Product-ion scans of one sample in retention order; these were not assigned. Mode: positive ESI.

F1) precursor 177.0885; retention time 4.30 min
> 177.0860 / 1000
> 159.1177 / 28
> 137.0979 / 50
> 128.0816 / 17
> 116.0099 / 42

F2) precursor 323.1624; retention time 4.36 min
> 323.1608 / 1000
> 321.1703 / 492
> 307.2131 / 236
> 292.1598 / 196
> 291.0953 / 208
> 285.0646 / 220
> 279.1983 / 196
> 265.2557 / 220
> 224.0813 / 236
> 209.0794 / 200
> 207.1177 / 372
> 195.0569 / 192
> 189.0936 / 192
> 155.1034 / 228
> 137.0923 / 240
> 99.0774 / 192
> 95.0907 / 268
> 92.0502 / 204

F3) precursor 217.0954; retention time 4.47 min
> 195.7928 / 412
> 193.0885 / 530
> 183.0177 / 618
> 177.0759 / 824
> 170.1525 / 544
> 167.0752 / 765
> 159.0997 / 706
> 152.1628 / 912
> 105.0364 / 1000

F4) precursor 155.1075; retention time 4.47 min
> 155.1105 / 1000
> 137.0992 / 332
> 112.9540 / 249
> 110.0973 / 267
> 109.1005 / 926
> 94.0775 / 194
> 91.0491 / 203

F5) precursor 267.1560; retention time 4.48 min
> 267.1552 / 1000
> 265.2151 / 72
> 265.1847 / 75
> 265.1375 / 50
> 251.1313 / 62
> 249.1946 / 49
> 249.1516 / 92
> 248.2498 / 83
> 235.0896 / 54
> 225.1349 / 79
> 223.2056 / 65
> 223.0948 / 43
> 209.1176 / 60
> 208.1045 / 53
> 193.1560 / 46
> 173.0860 / 53
> 167.1155 / 53
> 123.0440 / 68

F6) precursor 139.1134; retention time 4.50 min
> 139.1112 / 1000
> 121.1072 / 139
> 93.0714 / 156

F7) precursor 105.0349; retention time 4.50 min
> 105.4544 / 61
> 105.0356 / 1000
> 105.0127 / 428

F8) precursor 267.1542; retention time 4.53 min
> 267.1570 / 1000
> 265.2279 / 53
> 265.1663 / 84
> 251.1938 / 38
> 251.1215 / 61
> 249.1618 / 64
> 249.1352 / 42
> 240.0973 / 46
> 229.0435 / 62
> 225.0334 / 50
> 224.9719 / 56
> 223.1839 / 42
> 222.1590 / 61
> 189.1499 / 61
> 182.9980 / 51
> 177.1567 / 59
> 163.0813 / 109
> 119.0774 / 46

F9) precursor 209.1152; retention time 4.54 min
> 191.1142 / 122
> 167.0747 / 167
> 165.0839 / 188
> 151.1062 / 194
> 149.0612 / 1000
> 133.1034 / 188
> 119.0173 / 247
> 105.0305 / 278

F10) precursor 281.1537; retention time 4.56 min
> 281.1531 / 1000
> 265.2150 / 146
> 263.2076 / 82
> 258.0886 / 80
> 225.0875 / 161
> 213.0895 / 129
> 212.0785 / 79
> 211.0764 / 325
> 207.1157 / 75
> 199.0687 / 125
> 197.0614 / 75
> 181.1508 / 74
> 171.1185 / 132
> 149.0170 / 82
> 133.0669 / 505
> 123.0449 / 123
> 117.0694 / 136
> 107.0478 / 161

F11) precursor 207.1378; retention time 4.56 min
> 207.1344 / 1000
> 197.0027 / 207
> 191.0362 / 177
> 174.0792 / 147
> 171.0610 / 184
> 113.9826 / 67
> 107.0697 / 254
> 105.0345 / 144

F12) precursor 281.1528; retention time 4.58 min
> 279.2319 / 673
> 279.1667 / 468
> 265.2584 / 363
> 265.1862 / 497
> 258.0730 / 924
> 240.0907 / 374
> 239.1151 / 602
> 234.1645 / 333
> 211.0764 / 562
> 202.1249 / 392
> 195.0908 / 363
> 187.1125 / 503
> 161.1327 / 363
> 141.1699 / 333
> 121.1016 / 398
> 117.0708 / 842
> 107.0495 / 1000
> 95.0889 / 410

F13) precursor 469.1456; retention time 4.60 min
> 469.1394 / 1000
> 467.3058 / 88
> 467.2577 / 348
> 467.2207 / 185
> 453.2434 / 72
> 415.2368 / 76
> 363.2018 / 112
> 363.1224 / 76
> 337.1009 / 84
> 307.1465 / 91
> 295.1874 / 69
> 293.1422 / 102
> 293.0354 / 76
> 261.1134 / 224
> 260.1694 / 65
> 249.1495 / 76
> 233.0793 / 135
> 127.0757 / 65

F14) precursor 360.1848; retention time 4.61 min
> 343.1773 / 80
> 341.1835 / 121
> 324.2250 / 80
> 313.0541 / 78
> 307.2579 / 92
> 307.1936 / 75
> 294.1836 / 83
> 281.1050 / 75
> 235.0731 / 86
> 228.1349 / 112
> 193.0922 / 70
> 178.9761 / 89
> 164.0801 / 168
> 163.0762 / 1000
> 111.0455 / 101
> 106.0029 / 124
> 105.0268 / 182
> 100.0876 / 73

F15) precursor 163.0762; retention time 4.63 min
> 139.9832 / 164
> 134.0449 / 242
> 105.0350 / 1000

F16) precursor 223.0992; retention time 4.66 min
> 221.1694 / 13
> 215.0307 / 42
> 178.0544 / 87
> 178.0359 / 81
> 177.1791 / 10
> 177.0559 / 1000
> 167.0952 / 40
> 167.0265 / 42
> 165.0938 / 27
> 165.0486 / 10
> 162.1059 / 38
> 150.0218 / 90
> 149.0243 / 328
> 104.0329 / 45
> 101.0618 / 28
> 96.0916 / 45

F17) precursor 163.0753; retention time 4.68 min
> 163.0775 / 1000
> 105.0309 / 301

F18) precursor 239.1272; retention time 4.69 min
> 221.1515 / 121
> 220.1180 / 121
> 203.1785 / 156
> 175.1178 / 156
> 164.8946 / 67
> 163.1297 / 213
> 163.0742 / 1000
> 163.0447 / 117
> 139.1057 / 114
> 133.0846 / 133
> 131.0838 / 133
> 121.0677 / 343
> 117.0807 / 159
> 105.0165 / 187
> 99.0825 / 178

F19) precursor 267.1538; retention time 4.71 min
> 265.1845 / 1000
> 263.0739 / 307
> 251.2050 / 500
> 233.1822 / 523
> 233.1420 / 352
> 231.1393 / 625
> 221.1913 / 341
> 209.1172 / 307
> 208.1680 / 682
> 208.1377 / 750
> 198.0915 / 682
> 197.1149 / 284
> 191.1093 / 659
> 167.0503 / 591
> 139.1153 / 500
> 123.1131 / 614
> 103.0563 / 284
> 91.0540 / 829

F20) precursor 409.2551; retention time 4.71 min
> 409.2570 / 1000
> 407.2914 / 64
> 407.2367 / 235
> 389.2240 / 49
> 387.1994 / 51
> 387.1531 / 54
> 355.2523 / 57
> 341.1526 / 51
> 295.1528 / 51
> 285.0832 / 58
> 267.0642 / 55
> 223.1166 / 113
> 209.1592 / 57
> 209.1118 / 68
> 199.1070 / 57
> 189.1287 / 51
> 130.0898 / 63
> 84.0769 / 64

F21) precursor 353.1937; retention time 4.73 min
> 351.2114 / 1000
> 351.1688 / 162
> 337.2014 / 159
> 335.2263 / 98
> 335.1773 / 113
> 333.2425 / 151
> 307.2084 / 114
> 301.9124 / 103
> 255.1411 / 122
> 251.2009 / 151
> 237.1113 / 164
> 225.1101 / 160
> 219.0776 / 98
> 210.1297 / 107
> 190.1258 / 144
> 167.0736 / 101
> 121.1044 / 96
> 109.0284 / 125

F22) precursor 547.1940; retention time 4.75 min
> 544.4089 / 29
> 512.3033 / 27
> 461.1794 / 26
> 373.2229 / 31
> 339.0971 / 38
> 338.1158 / 159
> 338.0338 / 43
> 337.2018 / 36
> 337.1051 / 1000
> 337.0184 / 31
> 336.9809 / 45
> 335.2155 / 37
> 269.1367 / 40
> 245.1334 / 29
> 233.0809 / 124
> 175.1002 / 61
> 163.0665 / 29
> 124.1082 / 31

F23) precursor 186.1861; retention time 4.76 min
> 186.1830 / 1000
> 169.0972 / 112
> 167.1407 / 254
> 162.9940 / 115
> 145.0793 / 152
> 144.1380 / 136
> 141.0903 / 206
> 139.1001 / 182
> 116.1052 / 142
> 109.0633 / 120
> 99.0400 / 147

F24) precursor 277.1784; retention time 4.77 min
> 277.1759 / 1000
> 275.2593 / 54
> 275.2069 / 40
> 259.1248 / 28
> 247.0789 / 48
> 242.1799 / 32
> 215.0143 / 65
> 202.0540 / 19
> 195.1416 / 32
> 177.1641 / 53
> 175.1076 / 42
> 167.0991 / 51
> 151.1098 / 40
> 135.1189 / 47
> 122.0681 / 37
> 113.8603 / 37
> 109.1010 / 43
> 99.0382 / 48

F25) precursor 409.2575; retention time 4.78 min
> 409.2573 / 1000
> 393.2518 / 44
> 389.2315 / 45
> 369.1860 / 50
> 339.1183 / 50
> 333.2137 / 42
> 298.2164 / 43
> 292.1875 / 48
> 284.1117 / 49
> 269.1353 / 49
> 257.0708 / 43
> 250.1476 / 56
> 212.1584 / 53
> 199.0210 / 48
> 165.1144 / 41
> 163.0876 / 47
> 109.0471 / 49
> 97.0440 / 53

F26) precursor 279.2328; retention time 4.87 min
> 243.2153 / 386
> 243.1390 / 402
> 239.1447 / 302
> 233.2539 / 349
> 233.2020 / 328
> 223.1714 / 392
> 219.0551 / 286
> 205.1083 / 312
> 187.1114 / 291
> 175.0680 / 317
> 171.1148 / 270
> 147.1179 / 302
> 145.0999 / 296
> 141.0958 / 265
> 135.1159 / 275
> 109.1012 / 1000
> 105.0323 / 603
> 95.0832 / 619

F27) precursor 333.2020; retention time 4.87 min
> 333.2010 / 1000
> 331.1970 / 73
> 315.1400 / 76
> 297.2469 / 200
> 279.2340 / 125
> 231.1485 / 39
> 228.0072 / 44
> 187.1339 / 42
> 183.0979 / 41
> 181.0571 / 50
> 179.1410 / 36
> 171.0967 / 50
> 160.9988 / 39
> 151.0879 / 57
> 150.0608 / 45
> 149.0556 / 544
> 141.1249 / 44
> 109.1038 / 46

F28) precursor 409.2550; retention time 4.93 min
> 409.2518 / 1000
> 407.2451 / 35
> 407.1792 / 12
> 367.1371 / 13
> 360.0592 / 14
> 357.2235 / 11
> 350.1493 / 10
> 319.1077 / 11
> 308.0811 / 15
> 295.1710 / 12
> 290.2406 / 12
> 263.1762 / 12
> 259.1768 / 11
> 242.2042 / 11
> 229.0058 / 10
> 196.1000 / 12
> 184.1012 / 12
> 115.1125 / 16

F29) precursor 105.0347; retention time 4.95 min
> 105.0709 / 190
> 105.0554 / 253
> 105.0333 / 1000
> 105.0083 / 253

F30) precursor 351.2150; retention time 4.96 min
> 351.2108 / 1000
> 349.1945 / 349
> 333.2450 / 84
> 333.1565 / 77
> 314.2130 / 76
> 295.1491 / 86
> 279.1586 / 71
> 259.2307 / 97
> 257.2011 / 114
> 229.0745 / 81
> 173.1317 / 99
> 170.0479 / 76
> 165.1625 / 83
> 143.0820 / 100
> 133.0931 / 87
> 123.0803 / 84
> 121.0971 / 84
> 105.0311 / 79

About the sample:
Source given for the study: environmental samples
Instrument: maXis
This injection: material: soil swab near human cadaver; setting: semi-arid steppe facility; treatment: cadaver decomposition; method: reverse phase C18, positive ESI, maXis II
Study: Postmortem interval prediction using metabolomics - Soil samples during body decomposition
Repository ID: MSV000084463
